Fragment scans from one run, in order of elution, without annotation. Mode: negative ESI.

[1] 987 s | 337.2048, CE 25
BEGIN PEAKS
183.0123 100
337.2027 23
184.0194 18
278.9857 18
116.9950 18
254.9852 17
216.9851 16
298.9918 12
266.9854 12
316.9898 11
276.9901 11
252.9898 11
204.9915 10
290.9837 10
236.9924 10
300.9863 9
320.9799 8
154.9923 8
232.9859 7
318.9874 7
272.9966 7
190.9935 7
228.9901 7
296.9953 7
161.8390 6
268.9820 6
140.9969 6
170.9875 5
119.0501 5
212.9819 5
256.9855 5
152.9947 5
280.9859 5
231.0081 5
250.9966 5
248.9939 4
END PEAKS

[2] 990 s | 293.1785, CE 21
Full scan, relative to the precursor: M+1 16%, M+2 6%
BEGIN PEAKS
293.1783 100
228.9878 9
116.9758 8
266.9830 8
254.9802 8
272.9727 7
216.9882 7
206.9888 7
218.0031 7
242.9869 7
118.9918 7
272.9938 6
244.9864 6
251.2336 5
120.9905 5
231.0014 5
207.0027 5
248.9926 5
256.9865 5
214.9911 5
226.9930 5
186.9990 5
260.9792 5
266.0618 5
140.9891 4
176.9959 4
149.9896 4
252.9765 4
274.0203 4
229.9885 4
221.1527 4
235.0191 4
224.9913 4
170.9811 4
273.9854 4
127.8682 4
END PEAKS

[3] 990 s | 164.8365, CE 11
BEGIN PEAKS
164.8353 100
116.9944 86
114.9895 47
147.0066 40
139.9872 36
127.8728 35
127.0074 13
120.8953 11
140.0148 5
END PEAKS

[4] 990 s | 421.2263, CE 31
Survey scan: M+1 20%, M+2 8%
BEGIN PEAKS
278.9865 100
290.9872 58
384.9921 38
116.9933 36
294.9811 35
322.9929 35
311.1661 33
298.9908 31
316.9807 30
402.9834 28
227.1271 26
266.9839 26
334.9830 26
282.9801 26
340.9802 23
365.0071 22
320.9857 21
244.9813 21
246.9828 21
365.1039 20
339.1597 20
164.9995 20
316.9557 19
163.0009 19
404.9753 19
104.9932 19
364.9854 19
256.9871 19
228.9884 18
267.9959 18
334.9312 18
284.9825 17
360.9806 17
154.9792 17
323.9838 17
284.0085 17
END PEAKS

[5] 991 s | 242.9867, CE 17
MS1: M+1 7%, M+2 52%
BEGIN PEAKS
242.9843 100
204.9873 63
178.9924 53
180.9894 32
225.0005 31
130.8898 22
130.9930 22
198.9902 20
128.9932 19
202.9923 18
156.0177 17
194.9869 15
212.9909 14
184.9868 12
148.9966 12
152.9951 12
154.9847 12
137.0234 11
216.9834 10
132.8853 10
158.9985 9
216.0304 8
227.0060 8
185.0034 8
217.9849 7
203.0126 7
176.9982 7
195.0047 7
172.9970 6
222.9948 6
203.9968 5
134.8874 5
104.9921 5
223.0270 5
224.0046 4
225.9823 4
END PEAKS

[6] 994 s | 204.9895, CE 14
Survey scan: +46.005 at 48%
BEGIN PEAKS
116.9948 100
146.8652 94
154.9934 78
178.9902 69
204.9889 68
125.8742 63
166.9899 50
140.9944 41
172.8715 38
148.8647 37
140.0028 36
163.8471 28
115.0512 28
180.9782 25
144.8562 24
135.0537 24
127.8680 24
137.0031 22
128.9692 22
172.8872 22
144.9219 21
109.0229 20
142.9765 19
163.0014 18
148.9966 17
145.0113 17
172.8412 17
128.9928 15
126.8779 14
140.8981 14
118.8823 14
170.8659 14
138.0072 13
142.9889 13
122.0379 11
132.9699 11
END PEAKS

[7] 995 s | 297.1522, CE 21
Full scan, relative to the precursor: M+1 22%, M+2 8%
BEGIN PEAKS
297.1531 100
183.0117 40
278.9885 20
184.0173 16
279.0052 15
256.9844 12
116.9948 11
154.9923 11
250.9948 10
143.0181 9
240.9851 9
197.0248 8
257.0005 8
130.8858 8
180.9887 7
128.8905 7
248.9926 6
185.0230 6
128.9969 6
258.9885 6
170.9867 6
210.9995 6
222.9995 6
169.0080 6
260.9908 6
220.9513 5
195.0066 5
175.0176 5
186.9821 5
144.8703 5
249.9768 5
130.9501 5
194.9966 5
166.9951 5
228.9884 5
232.9888 5
END PEAKS

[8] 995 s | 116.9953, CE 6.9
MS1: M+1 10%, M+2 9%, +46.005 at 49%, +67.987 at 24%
BEGIN PEAKS
116.9966 100
101.9221 23
100.9264 10
END PEAKS

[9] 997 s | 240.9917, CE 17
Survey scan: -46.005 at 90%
BEGIN PEAKS
130.8872 100
132.8851 89
154.9904 82
128.8913 75
146.8653 73
240.9910 66
144.8693 56
222.9860 47
166.9946 32
216.9887 27
194.9849 27
221.0012 27
154.0126 26
202.9933 25
190.9901 25
116.9963 22
104.9945 21
148.8623 20
131.8885 20
152.9911 19
130.9912 19
162.8396 18
184.9015 16
159.0061 15
183.0026 15
200.8752 14
174.9859 14
178.9966 14
225.0202 14
176.9950 14
139.0410 13
114.9983 13
167.0133 13
127.0191 12
168.9906 12
153.0143 12
END PEAKS

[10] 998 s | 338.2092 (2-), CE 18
BEGIN PEAKS
340.2036 100
183.0113 96
341.1967 60
340.9823 48
216.9898 41
318.9862 33
254.9870 32
278.9899 31
184.0173 24
204.9886 22
300.9880 21
320.9911 17
146.8665 16
280.9886 16
144.8700 14
236.9775 14
281.0045 13
216.9668 13
290.9842 12
236.9935 11
212.9844 10
150.4048 10
116.9904 10
166.9825 9
234.9971 9
298.9986 9
338.2124 9
280.8289 9
264.9917 9
302.7121 9
270.9970 9
241.0133 8
149.9587 8
268.9839 8
140.9724 8
181.8365 7
END PEAKS

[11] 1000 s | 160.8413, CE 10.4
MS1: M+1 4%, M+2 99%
BEGIN PEAKS
160.8417 100
143.8643 13
102.9998 11
116.9292 7
118.9000 7
END PEAKS

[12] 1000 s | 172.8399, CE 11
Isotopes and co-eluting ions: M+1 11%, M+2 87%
BEGIN PEAKS
172.8407 100
138.9174 26
152.9962 17
128.9177 11
141.9209 11
130.9618 10
116.9266 4
END PEAKS

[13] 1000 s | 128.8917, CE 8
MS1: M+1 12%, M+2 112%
BEGIN PEAKS
128.8914 100
125.3762 5
END PEAKS

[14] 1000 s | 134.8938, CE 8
BEGIN PEAKS
134.8913 100
100.9252 18
END PEAKS

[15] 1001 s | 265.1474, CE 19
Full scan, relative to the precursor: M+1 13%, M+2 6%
BEGIN PEAKS
265.1465 100
216.9871 29
148.8623 19
146.8636 19
244.9839 15
187.8722 12
218.9986 12
227.0114 12
248.9795 11
147.0099 11
231.8725 11
185.8714 11
134.9892 9
116.9949 9
164.9944 8
204.9976 8
103.0512 8
150.8610 8
197.9887 7
211.8697 7
162.9992 7
156.9905 7
223.0022 7
135.0055 7
206.9788 7
234.0427 6
178.9926 6
131.0116 6
229.8795 6
185.8875 6
121.0285 6
179.0298 6
186.8378 5
139.0166 5
121.0015 5
199.9821 5
END PEAKS

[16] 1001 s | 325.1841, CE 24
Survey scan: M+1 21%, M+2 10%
BEGIN PEAKS
325.1841 100
183.0122 84
184.0172 16
304.9825 16
307.0137 13
306.9873 12
240.9903 12
246.9840 12
108.9903 11
149.0964 11
284.9763 10
199.0078 8
266.9898 8
119.0495 8
308.9801 8
242.9862 7
148.8617 7
197.0253 7
220.9970 7
170.0035 6
188.9953 6
252.9900 6
286.9946 6
223.9889 6
238.0458 5
260.9853 5
237.0297 5
178.9876 5
198.0298 5
218.9801 5
288.9956 5
131.0296 5
198.9801 5
256.9834 5
164.9951 5
239.9999 4
END PEAKS

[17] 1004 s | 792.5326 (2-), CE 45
BEGIN PEAKS
279.2329 100
255.2323 40
280.2348 20
281.2469 17
168.0416 14
256.2359 9
224.0703 4
743.6080 3
480.3082 2
744.6057 2
282.2531 2
121.6269 1
795.6147 1
169.0444 1
432.9904 1
744.5667 1
430.6451 1
256.7595 1
152.9938 1
125.6308 1
316.7259 1
304.9718 1
432.6402 1
113.9196 1
455.0073 1
530.9947 1
258.7563 1
END PEAKS

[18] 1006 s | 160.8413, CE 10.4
BEGIN PEAKS
160.8436 100
119.0332 17
117.9077 13
114.9924 10
END PEAKS

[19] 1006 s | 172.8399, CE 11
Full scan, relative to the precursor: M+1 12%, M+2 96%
BEGIN PEAKS
172.8414 100
154.9842 17
161.0069 12
137.8766 11
139.9221 8
116.9298 4
103.9959 4
138.8721 4
125.9969 2
END PEAKS

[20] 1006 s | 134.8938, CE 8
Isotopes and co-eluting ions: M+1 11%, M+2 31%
BEGIN PEAKS
134.8945 100
100.9229 10
101.9250 5
101.0444 2
END PEAKS

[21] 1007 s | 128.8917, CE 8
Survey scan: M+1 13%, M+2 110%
BEGIN PEAKS
128.8907 100
100.9278 6
110.0167 1
END PEAKS

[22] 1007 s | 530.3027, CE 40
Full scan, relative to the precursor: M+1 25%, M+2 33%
BEGIN PEAKS
255.2322 100
256.2365 22
224.0678 7
168.0416 4
152.9971 4
302.9795 3
255.1879 3
256.9843 3
328.9873 2
242.0788 2
257.0040 2
265.0285 2
222.9999 2
323.0012 2
308.9898 2
160.9959 2
492.9958 2
383.9811 2
121.0166 2
318.9733 1
274.0715 1
257.2358 1
254.2214 1
369.0031 1
450.9821 1
350.0108 1
376.9844 1
339.2385 1
365.0145 1
350.9884 1
363.0086 1
403.0020 1
353.0135 1
195.0066 1
288.9564 1
296.9963 1
END PEAKS

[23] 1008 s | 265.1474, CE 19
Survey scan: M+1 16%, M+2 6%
BEGIN PEAKS
265.1469 100
216.9895 69
148.8640 53
154.8941 35
146.8633 34
162.9999 33
116.9966 32
119.0113 28
130.9877 23
226.9913 22
206.9899 21
140.9971 21
228.9833 21
151.0009 20
198.9880 20
161.0244 19
178.9924 19
244.9869 17
248.9924 17
229.8796 16
144.8688 14
190.9738 14
188.8469 14
143.0098 13
204.1061 12
118.9893 12
147.0087 12
146.0194 12
246.9416 12
235.1306 12
218.9881 12
191.9811 11
178.9639 11
166.9908 11
217.9833 11
151.8836 11
END PEAKS

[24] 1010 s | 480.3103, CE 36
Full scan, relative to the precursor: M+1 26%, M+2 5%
BEGIN PEAKS
255.2327 100
256.2362 27
152.9968 7
224.0697 6
272.9937 4
128.9970 4
114.0576 3
246.9964 3
146.8682 3
168.0415 3
356.9764 3
242.0752 3
260.9935 3
278.9824 3
112.9787 3
233.9307 3
336.9562 3
264.9885 2
380.9712 2
240.9867 2
218.9856 2
296.9425 2
326.9829 2
403.0026 2
318.9796 2
238.0003 2
374.9870 2
198.9998 2
116.9798 2
402.9811 2
452.9659 2
213.9857 2
271.0587 2
257.2338 2
132.9781 2
340.9498 2
END PEAKS

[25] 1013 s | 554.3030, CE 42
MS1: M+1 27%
BEGIN PEAKS
279.2327 100
281.2483 43
283.2632 32
280.2349 25
224.0691 19
282.2535 9
168.0433 6
242.0766 6
152.9948 5
225.0734 4
144.8702 4
282.2341 3
272.9972 3
146.8631 3
335.9791 3
132.1218 3
294.9790 3
262.9966 2
331.0078 2
148.9825 2
260.7645 2
194.9789 2
334.0225 2
268.0127 2
407.9783 2
316.9819 2
390.9768 2
272.9755 2
323.9809 2
199.0243 2
130.8918 2
505.3103 2
375.0275 2
224.0956 2
436.9690 2
437.9886 2
END PEAKS

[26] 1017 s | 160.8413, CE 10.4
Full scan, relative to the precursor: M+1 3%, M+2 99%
BEGIN PEAKS
160.8410 100
114.9993 35
115.9235 10
END PEAKS

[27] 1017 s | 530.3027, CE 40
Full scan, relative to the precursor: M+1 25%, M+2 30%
BEGIN PEAKS
255.2329 100
256.2349 22
224.0690 12
168.0399 4
152.9943 4
224.0448 4
157.8419 2
257.2354 2
342.9977 2
194.0550 1
481.3179 1
END PEAKS

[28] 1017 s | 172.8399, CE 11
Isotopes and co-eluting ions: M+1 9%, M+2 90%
BEGIN PEAKS
172.8378 100
154.9934 34
135.0034 31
130.8744 28
137.8745 25
129.9569 12
129.0944 6
END PEAKS

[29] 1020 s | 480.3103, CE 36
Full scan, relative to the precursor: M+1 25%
BEGIN PEAKS
255.2325 100
256.2370 27
168.0436 6
224.0704 6
152.9937 4
242.0777 4
257.2374 3
216.9893 3
272.9943 3
108.9934 3
268.9834 2
310.9584 2
362.9998 2
144.9915 2
183.0195 2
252.9863 2
415.9806 2
283.0088 2
340.9818 2
255.7796 2
251.0267 1
318.9734 1
344.9218 1
271.0189 1
286.9940 1
289.1866 1
342.9974 1
391.0062 1
285.2673 1
204.9823 1
423.9835 1
END PEAKS

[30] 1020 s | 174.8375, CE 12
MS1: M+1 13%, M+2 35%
BEGIN PEAKS
174.8387 100
141.8678 82
109.0092 41
117.0170 41
156.9848 27
113.1184 7
129.0199 4
END PEAKS

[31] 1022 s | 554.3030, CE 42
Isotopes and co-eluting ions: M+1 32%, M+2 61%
BEGIN PEAKS
279.2328 100
281.2457 41
280.2357 40
283.2632 21
224.0676 16
282.2490 11
242.0785 6
152.9951 6
168.0445 4
378.9553 2
276.9821 2
124.9754 2
421.0096 2
386.9892 2
280.1985 2
228.9829 2
318.9981 2
224.0201 1
244.9540 1
282.2020 1
332.9890 1
305.0553 1
309.9890 1
316.9925 1
338.0137 1
330.9696 1
329.1340 1
170.8874 1
267.0159 1
153.9893 1
424.9554 1
264.9911 1
148.8562 1
172.1151 1
358.9653 1
384.9779 1
END PEAKS

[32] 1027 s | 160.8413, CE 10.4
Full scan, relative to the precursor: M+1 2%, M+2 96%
BEGIN PEAKS
160.8414 100
102.9859 10
END PEAKS

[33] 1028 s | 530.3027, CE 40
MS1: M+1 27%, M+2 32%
BEGIN PEAKS
255.2327 100
256.2373 18
224.0685 9
168.0389 6
152.9951 4
228.9892 2
214.9927 2
257.2424 2
263.0132 2
256.1857 2
194.0555 1
255.8700 1
242.0789 1
348.9951 1
207.8594 1
243.0826 1
272.9430 1
330.9808 1
241.7828 1
142.9848 1
258.9991 1
326.0015 1
END PEAKS

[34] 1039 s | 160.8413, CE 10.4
BEGIN PEAKS
160.8398 100
END PEAKS

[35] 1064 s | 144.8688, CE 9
BEGIN PEAKS
144.8686 100
104.9921 14
100.9536 11
END PEAKS

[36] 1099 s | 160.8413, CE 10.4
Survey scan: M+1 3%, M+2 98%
BEGIN PEAKS
160.8423 100
116.9003 18
113.1639 2
119.0232 2
END PEAKS

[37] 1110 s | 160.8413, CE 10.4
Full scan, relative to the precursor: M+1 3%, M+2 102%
BEGIN PEAKS
160.8370 100
160.8654 15
END PEAKS

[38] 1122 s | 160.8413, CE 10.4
BEGIN PEAKS
160.8412 100
143.8899 20
116.8927 15
118.0103 11
END PEAKS

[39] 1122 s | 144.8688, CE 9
BEGIN PEAKS
144.8688 100
144.9044 15
END PEAKS

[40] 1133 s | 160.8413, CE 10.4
BEGIN PEAKS
160.8387 100
118.0176 32
132.3642 8
END PEAKS

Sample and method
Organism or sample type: Homo sapiens
Instrument: Agilent 6550 QTOF
Method: RPLC negative mode
Material: follicular fluid
Clinical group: unexplained infertility
Sample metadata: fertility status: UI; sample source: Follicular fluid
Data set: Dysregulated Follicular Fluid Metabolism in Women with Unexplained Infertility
